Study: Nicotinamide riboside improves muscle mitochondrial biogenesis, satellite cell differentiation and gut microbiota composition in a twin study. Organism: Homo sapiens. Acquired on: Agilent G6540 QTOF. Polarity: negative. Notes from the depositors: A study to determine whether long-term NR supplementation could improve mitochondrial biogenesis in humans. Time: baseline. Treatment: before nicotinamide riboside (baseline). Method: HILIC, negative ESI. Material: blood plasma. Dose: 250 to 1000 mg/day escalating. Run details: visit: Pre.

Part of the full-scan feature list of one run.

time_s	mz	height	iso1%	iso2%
27	428.997	1.5e3	-	-
27	695.004	1.5e3	-	-
27	607.004	1.5e3	-	-
27	570.997	1.4e3	-	-
27	693.009	1.3e3	-	-
27	321.000	1.3e3	-	-
28	203.002	8.5e3	-	-
28	162.983	3.3e3	-	-
28	226.995	3.0e3	-	-
28	194.989	2.3e3	-	-
28	144.992	2.1e3	-	-
28	291.001	2.0e3	-	-
28	336.992	2.0e3	-	-
28	604.998	1.7e3	-	-
28	545.001	1.7e3	-	-
28	217.017	1.7e3	-	-
28	677.000	1.7e3	-	-
28	304.992	1.7e3	-	-
28	573.001	1.6e3	-	-
28	510.999	1.6e3	-	-
28	533.001	1.6e3	-	-
28	342.993	1.6e3	-	-
28	330.997	1.5e3	-	-
28	474.996	1.5e3	-	-
28	689.003	1.5e3	-	-
28	655.003	1.5e3	-	-
28	703.003	1.4e3	-	-
28	388.995	1.4e3	-	-
28	791.011	1.4e3	-	-
28	757.003	1.4e3	-	-
28	651.001	1.4e3	-	-
28	444.994	1.4e3	-	-
28	775.003	1.4e3	-	-
28	591.000	1.4e3	-	-
28	627.001	1.3e3	-	-
28	657.004	1.3e3	-	-
28	132.868	1.3e3	-	-
29	432.014	9.2e3	-	-
29	293.176	2.8e3	-	-
29	259.000	2.8e3	-	-
29	368.994	2.3e3	-	-
29	354.993	2.1e3	-	-
29	418.995	2.1e3	-	-
29	516.997	2.0e3	-	-
29	540.996	1.9e3	-	-
29	318.991	1.9e3	-	-
29	438.998	1.9e3	-	-
29	430.998	1.8e3	-	-
29	473.001	1.8e3	-	-
29	641.000	1.8e3	-	-
29	547.000	1.8e3	-	-
29	314.993	1.8e3	-	-
29	531.001	1.8e3	-	-
29	384.995	1.8e3	-	-
29	302.993	1.8e3	-	-
29	446.998	1.8e3	-	-
29	500.998	1.8e3	-	-
29	406.996	1.8e3	-	-
29	679.002	1.8e3	-	-
29	508.996	1.7e3	-	-
29	373.000	1.7e3	-	-
29	582.998	1.7e3	-	-
29	456.997	1.7e3	-	-
29	455.001	1.7e3	-	-
29	366.998	1.7e3	-	-
29	663.005	1.6e3	-	-
29	286.993	1.6e3	-	-
29	476.994	1.6e3	-	-
29	613.002	1.6e3	-	-
29	460.997	1.5e3	-	-
29	352.992	1.5e3	-	-
29	262.992	1.5e3	-	-
29	414.997	1.5e3	-	-
29	745.006	1.5e3	-	-
29	587.001	1.4e3	-	-
29	721.005	1.4e3	-	-
29	639.002	1.4e3	-	-
29	622.999	1.4e3	-	-
29	783.013	1.4e3	-	-
29	699.002	1.4e3	-	-
29	242.990	1.4e3	-	-
29	753.005	1.4e3	-	-
29	601.000	1.4e3	-	-
29	294.987	2.7e3	-	-
29	490.995	2.3e3	-	-
29	306.998	2.1e3	-	-
29	468.994	1.8e3	-	-
29	400.993	1.8e3	-	-
29	723.000	1.7e3	-	-
29	396.992	1.7e3	-	-
29	362.994	1.7e3	-	-
29	534.999	1.6e3	-	-
29	300.998	1.6e3	-	-
29	240.991	1.5e3	-	-
29	556.998	1.5e3	-	-
29	487.000	1.5e3	-	-
29	584.995	1.5e3	-	-
29	405.001	1.5e3	-	-
29	479.002	1.5e3	-	-
29	520.997	1.5e3	-	-
29	592.999	1.4e3	-	-
29	602.997	1.4e3	-	-
29	649.002	1.4e3	-	-
29	785.006	1.4e3	-	-
29	697.003	1.4e3	-	-
29	538.995	1.4e3	-	-
29	711.004	1.3e3	-	-
29	580.997	1.3e3	-	-
29	280.988	1.3e3	-	-
30	356.996	2.6e3	-	-
30	350.997	1.9e3	-	-
30	118.993	1.8e3	-	-
30	587.005	1.6e3	-	-
30	412.998	1.4e3	-	-
30	442.989	1.4e3	-	-
30	713.005	1.4e3	-	-
30	514.998	1.4e3	-	-
30	747.004	1.4e3	-	-
30	348.993	1.4e3	-	-
31	188.987	6.6e4	6	4
32	187.007	1.1e4	-	-
32	338.994	1.6e3	-	-
33	318.988	1.8e3	-	-
34	434.219	4.9e3	-	-
35	367.158	1.4e4	20	-
35	57.975	2.0e3	-	-
35	229.861	2.0e3	-	-
35	369.173	5.7e3	-	-
36	178.880	5.3e3	-	-
37	425.000	1.6e3	-	-
38	212.002	2.1e4	-	-
38	180.878	2.6e3	-	-
38	836.580	2.3e3	-	-
38	400.992	1.5e3	-	-
39	179.058	1.1e4	-	-
39	838.594	4.0e3	-	-
39	490.996	1.8e3	-	-
39	344.988	1.8e3	-	-
39	338.998	1.6e3	-	-
39	614.996	1.5e3	-	-
39	563.004	1.5e3	-	-
39	312.991	1.4e3	-	-
39	561.002	1.4e3	-	-
39	729.008	1.3e3	-	-
39	584.997	1.3e3	-	-
40	850.560	1.8e4	56	-
40	852.574	1.2e4	40	-
40	854.590	1.2e4	49	26
40	472.998	2.0e3	-	-
40	436.996	1.8e3	-	-
40	587.008	1.7e3	-	-
40	544.997	1.6e3	-	-
40	386.992	1.6e3	-	-
40	402.999	1.5e3	-	-
40	350.997	1.5e3	-	-
40	515.002	1.4e3	-	-
40	426.989	1.4e3	-	-
40	382.996	1.4e3	-	-
40	370.997	1.4e3	-	-
40	826.560	3.0e4	45	-
40	824.544	8.2e3	40	-
40	341.000	2.0e3	-	-
40	262.992	1.7e3	-	-
40	230.988	1.6e3	-	-
40	617.003	1.5e3	-	-
40	470.999	1.4e3	-	-
40	550.995	1.4e3	-	-
40	532.998	1.4e3	-	-
40	404.995	1.4e3	-	-
41	828.574	1.6e4	38	-
41	830.589	1.1e4	38	15
41	326.990	2.9e3	-	-
41	390.999	2.3e3	-	-
41	424.992	1.7e3	-	-
41	368.993	1.6e3	-	-
41	291.002	1.6e3	-	-
41	336.988	1.5e3	-	-
41	606.999	1.5e3	-	-
41	462.998	1.4e3	-	-
41	460.996	1.4e3	-	-
41	802.560	4.6e4	42	-
41	804.573	1.6e4	35	-
41	800.544	3.8e3	-	-
41	308.998	3.5e3	-	-
41	776.545	2.9e3	-	-
41	458.995	1.9e3	-	-
41	405.000	1.6e3	-	-
41	224.998	1.5e3	-	-
41	414.998	1.4e3	-	-
42	306.997	1.7e3	-	-
42	366.996	1.6e3	-	-
42	590.997	1.3e3	-	-
42	478.998	1.3e3	-	-
43	722.511	3.7e3	-	-
43	748.526	2.9e3	-	-
43	292.988	1.3e3	-	-
43	762.508	2.7e3	-	-
44	178.880	2.2e3	-	-
45	376.995	1.4e3	-	-
46	471.000	1.5e3	-	-
46	103.040	8.2e3	-	-
46	550.999	1.5e3	-	-
47	117.056	5.0e3	-	-
47	518.997	1.4e3	-	-
49	344.984	1.4e3	-	-
50	564.995	1.3e3	-	-
52	314.993	1.5e3	-	-
55	129.056	2.5e4	9	-
56	773.581	1.7e3	42	-
57	831.620	3.0e3	-	-
57	829.605	1.6e3	-	-
57	815.552	1.6e3	55	-
57	747.564	4.7e3	46	16
57	314.992	1.5e3	-	-
58	342.988	1.4e3	-	-
58	790.569	1.4e3	-	-
59	764.554	7.5e3	43	12
59	762.539	5.1e3	48	-
61	745.549	3.1e3	48	-
61	226.991	2.1e3	-	-
61	346.996	1.9e3	-	-
61	432.997	1.5e3	-	-
62	103.040	2.6e4	5	-
62	129.055	5.4e3	-	-
62	719.532	3.4e3	47	-
62	162.983	3.4e3	-	-
62	244.988	2.7e3	-	-
62	350.994	2.0e3	-	-
62	516.996	1.9e3	-	-
62	118.993	1.9e3	-	-
62	340.999	1.9e3	-	-
62	546.998	1.9e3	-	-
62	61.988	1.8e3	-	-
62	456.996	1.7e3	-	-
62	306.997	1.7e3	-	-
62	498.999	1.6e3	-	-
62	596.999	1.6e3	-	-
62	336.992	1.6e3	-	-
62	655.002	1.5e3	-	-
62	416.998	1.5e3	-	-
62	484.996	1.5e3	-	-
62	176.998	1.5e3	-	-
62	540.995	1.5e3	-	-
62	504.997	1.5e3	-	-
62	512.997	1.5e3	-	-
62	452.996	1.5e3	-	-
62	284.994	1.4e3	-	-
62	526.999	1.4e3	-	-
62	462.998	1.4e3	-	-
62	689.002	1.4e3	-	-
62	542.999	1.4e3	-	-
62	581.002	1.3e3	-	-
62	619.002	1.3e3	-	-
62	348.994	1.3e3	-	-
62	388.997	1.3e3	-	-
62	378.996	1.3e3	-	-
62	392.992	1.3e3	-	-
62	564.998	1.3e3	-	-
62	645.003	1.3e3	-	-
62	396.995	1.3e3	-	-
62	514.997	1.3e3	-	-
62	178.051	1.3e5	10	-
62	112.986	6.2e4	2	-
62	68.996	1.3e4	-	-
62	194.989	2.5e3	-	-
62	291.001	2.1e3	-	-
62	423.000	2.0e3	-	-
62	400.996	1.9e3	-	-
62	573.000	1.8e3	-	-
62	130.993	1.8e3	-	-
62	490.995	1.7e3	-	-
62	472.999	1.7e3	-	-
62	368.993	1.7e3	-	-
62	344.989	1.7e3	-	-
62	362.995	1.6e3	-	-
62	617.000	1.6e3	-	-
62	438.998	1.6e3	-	-
62	386.993	1.6e3	-	-
62	494.998	1.6e3	-	-
62	481.000	1.6e3	-	-
62	468.994	1.6e3	-	-
62	880.617	1.6e3	-	-
62	180.990	1.6e3	-	-
62	284.999	1.6e3	-	-
62	444.995	1.5e3	-	-
62	394.990	1.5e3	-	-
62	212.993	1.5e3	-	-
62	476.995	1.5e3	-	-
62	286.990	1.5e3	-	-
62	449.000	1.5e3	-	-
62	404.995	1.5e3	-	-
62	366.997	1.5e3	-	-
62	510.998	1.5e3	-	-
62	569.001	1.5e3	34	85
62	549.000	1.5e3	-	-
62	442.994	1.4e3	-	-
62	563.002	1.4e3	-	-
62	643.001	1.4e3	-	-
62	506.995	1.4e3	-	-
62	318.992	1.4e3	-	-
62	406.994	1.4e3	-	-
62	524.999	1.3e3	-	-
62	583.003	1.3e3	-	-
62	304.992	1.3e3	-	-
62	330.999	1.3e3	-	-
62	254.990	1.3e3	-	-
62	410.995	1.3e3	-	-
62	852.582	1.3e3	-	-
62	338.998	1.3e3	-	-
63	144.992	4.7e3	-	-
63	376.990	2.4e3	-	-
63	448.307	1.9e3	-	-
63	300.995	1.8e3	-	-
63	352.992	1.8e3	-	-
63	450.996	1.7e3	-	-
63	464.997	1.6e3	-	-
63	373.002	1.6e3	-	-
63	258.999	1.6e3	-	-
63	418.995	1.6e3	-	-
63	383.000	1.6e3	-	-
63	332.999	1.5e3	-	-
63	384.998	1.5e3	-	-
63	637.001	1.5e3	-	-
63	420.996	1.4e3	-	-
63	470.999	1.4e3	-	-
63	455.005	1.4e3	-	-
63	354.990	1.3e3	-	-
63	474.996	1.3e3	-	-
63	520.997	1.3e3	-	-
63	356.995	1.8e3	-	-
63	502.998	1.4e3	-	-
63	399.004	1.4e3	-	-
63	426.990	1.3e3	-	-
64	195.052	3.7e3	-	-
64	518.995	1.4e3	-	-
65	555.000	1.7e3	-	-
66	115.040	8.4e3	-	-
67	470.993	1.3e3	-	-
68	508.993	1.3e3	-	-
68	588.330	1.6e3	-	-
69	568.362	2.9e3	33	-
70	322.995	1.4e3	-	-
71	566.346	3.9e3	34	-
71	440.997	1.6e3	-	-
71	418.995	1.6e3	-	-
72	564.331	5.5e3	34	-
73	259.002	1.6e3	-	-
73	540.331	1.1e4	29	8
73	608.318	2.2e3	-	-
74	612.330	2.8e3	-	-
76	588.329	6.7e3	29	-
76	636.348	1.9e3	-	-
76	568.361	1.3e4	36	-
76	590.344	2.7e3	35	-
77	1089.708	1.5e3	-	-
77	558.329	1.3e3	-	-
78	566.345	1.6e4	24	-
78	634.332	1.8e3	-	-
78	1087.691	1.4e3	-	-
79	564.330	2.0e4	26	-
79	338.992	1.6e3	-	-
79	420.994	1.6e3	-	-
79	632.317	1.6e3	-	-
80	1083.660	1.6e3	-	-
81	1059.662	2.9e3	64	36
81	540.330	3.8e4	31	6
81	1035.662	6.2e3	51	19
81	480.309	2.0e3	-	-
81	300.993	1.4e3	-	-
82	608.317	3.2e3	-	-
82	530.301	1.8e3	-	-
82	218.989	1.6e3	-	-
82	382.997	1.3e3	-	-
84	538.315	2.5e3	-	-
84	294.986	1.7e3	-	-
84	584.357	3.3e3	35	-
85	244.989	1.8e3	-	-
85	400.994	1.4e3	-	-
86	522.998	1.4e3	-	-
86	402.993	1.4e3	-	-
87	89.024	2.0e3	-	-
87	524.997	1.3e3	-	-
87	490.996	1.5e3	-	-
87	731.005	1.3e3	-	-
88	512.300	1.7e3	-	-
88	556.324	1.6e3	-	-
89	468.994	1.4e3	-	-
89	384.994	1.5e3	-	-
89	548.218	1.3e3	-	-
89	550.999	1.3e3	-	-
90	296.997	1.3e3	-	-
90	574.250	2.3e3	-	-
90	576.248	1.9e3	-	-
90	80.917	1.8e3	-	-
90	160.843	1.5e3	-	-
90	204.879	1.4e3	-	-
93	374.992	1.4e3	-	-
93	432.995	1.4e3	-	-
93	324.989	3.7e3	-	-
94	322.990	3.2e3	-	-
